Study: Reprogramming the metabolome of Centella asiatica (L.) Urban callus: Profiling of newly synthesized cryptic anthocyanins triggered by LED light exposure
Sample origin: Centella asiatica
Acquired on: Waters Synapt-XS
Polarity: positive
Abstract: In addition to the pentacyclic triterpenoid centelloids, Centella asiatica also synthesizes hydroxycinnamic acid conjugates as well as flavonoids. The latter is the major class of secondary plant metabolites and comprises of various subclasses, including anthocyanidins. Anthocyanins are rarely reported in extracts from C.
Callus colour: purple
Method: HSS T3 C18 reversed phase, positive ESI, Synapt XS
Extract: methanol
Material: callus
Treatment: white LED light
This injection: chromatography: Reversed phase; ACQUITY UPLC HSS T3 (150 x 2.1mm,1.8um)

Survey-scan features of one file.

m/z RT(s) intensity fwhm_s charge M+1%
361.191 127 7.5e2 2 - -
316.110 127 5.0e2 2 - -
308.194 127 4.4e2 3 - -
195.081 127 4.3e2 2 - -
267.116 127 4.2e2 2 - -
380.216 127 2.8e2 3 - -
362.189 127 2.7e2 2 - -
608.722 127 2.7e2 3 - -
302.192 127 2.1e2 3 - -
221.108 127 4.4e2 3 - -
561.220 127 4.0e2 3 - -
454.229 127 3.6e2 2 1 42
543.204 127 3.4e2 1 - -
589.238 127 2.5e2 2 - -
396.127 127 5.2e2 2 - -
610.237 127 5.0e2 2 - -
409.249 127 4.6e2 2 - -
295.126 127 4.1e2 2 - -
145.060 127 3.8e2 2 - -
392.221 127 3.5e2 1 - -
340.186 127 3.0e2 4 - -
628.197 127 2.5e2 3 - -
936.292 127 2.4e2 2 1 82
651.357 127 2.4e2 1 - -
609.232 127 2.2e2 2 - -
266.108 128 7.4e2 3 - -
608.218 128 4.7e2 2 - -
219.151 128 3.9e2 2 - -
303.186 128 3.8e2 2 - -
396.120 128 3.6e2 2 - -
256.149 128 3.4e2 2 - -
412.208 128 3.2e2 2 - -
936.268 128 2.6e2 3 - -
276.176 128 3.2e2 2 - -
328.171 128 2.3e2 3 - -
334.090 128 5.1e2 3 - -
642.158 128 2.6e2 1 - -
474.212 128 2.4e2 2 - -
384.171 128 2.3e2 3 - -
461.157 128 2.8e2 2 - -
358.137 128 2.8e2 5 - -
508.236 129 3.4e2 2 - -
228.069 129 4.2e2 2 - -
171.162 129 2.7e2 3 - -
224.146 129 2.5e2 7 - -
354.312 130 2.2e2 3 - -
365.134 130 2.7e2 6 - -
254.180 130 2.6e2 4 - -
280.121 130 2.5e2 3 - -
508.248 130 2.2e2 2 1 32
360.174 130 2.2e2 3 - -
252.090 130 2.7e2 5 - -
252.087 131 2.6e2 3 - -
360.179 131 2.5e2 3 - -
266.141 132 2.1e2 5 - -
280.114 132 2.4e2 5 - -
392.212 133 2.7e2 5 - -
360.176 133 2.2e2 3 - -
461.150 133 2.4e2 1 - -
497.151 134 4.8e2 2 - -
462.223 134 2.6e2 6 - -
521.247 134 2.2e2 1 - -
608.224 134 2.2e2 2 - -
389.066 134 2.5e2 3 - -
426.220 135 2.4e2 4 - -
232.070 135 4.6e2 8 - -
461.161 135 2.8e2 2 - -
543.213 135 3.1e2 3 - -
461.131 135 2.3e2 2 - -
543.224 135 2.2e2 2 - -
250.087 136 2.4e2 4 - -
314.103 136 2.1e2 3 - -
190.120 136 2.3e2 5 - -
606.269 136 6.2e2 5 - -
627.198 136 4.0e2 4 - -
208.073 136 2.2e2 3 - -
250.083 137 3.4e2 9 - -
365.132 137 2.3e2 5 - -
280.120 137 2.6e2 4 - -
365.136 138 2.9e2 2 - -
232.074 138 4.6e2 3 - -
608.217 138 3.6e2 4 2 53
461.146 138 3.4e2 3 - -
252.086 138 2.7e2 3 - -
266.110 138 2.6e2 3 - -
170.113 138 2.8e2 9 - -
335.082 138 2.7e2 4 - -
208.069 138 2.4e2 8 - -
497.153 138 6.1e2 7 - -
290.105 138 2.8e2 4 - -
360.176 138 2.2e2 5 - -
543.211 139 2.5e2 2 - -
357.107 140 2.6e2 1 - -
389.072 140 2.5e2 4 - -
461.250 140 2.2e2 1 - -
426.223 140 2.4e2 1 - -
354.307 140 2.9e2 3 - -
208.072 140 2.8e2 3 - -
543.226 140 2.2e2 5 - -
171.162 141 2.8e2 8 - -
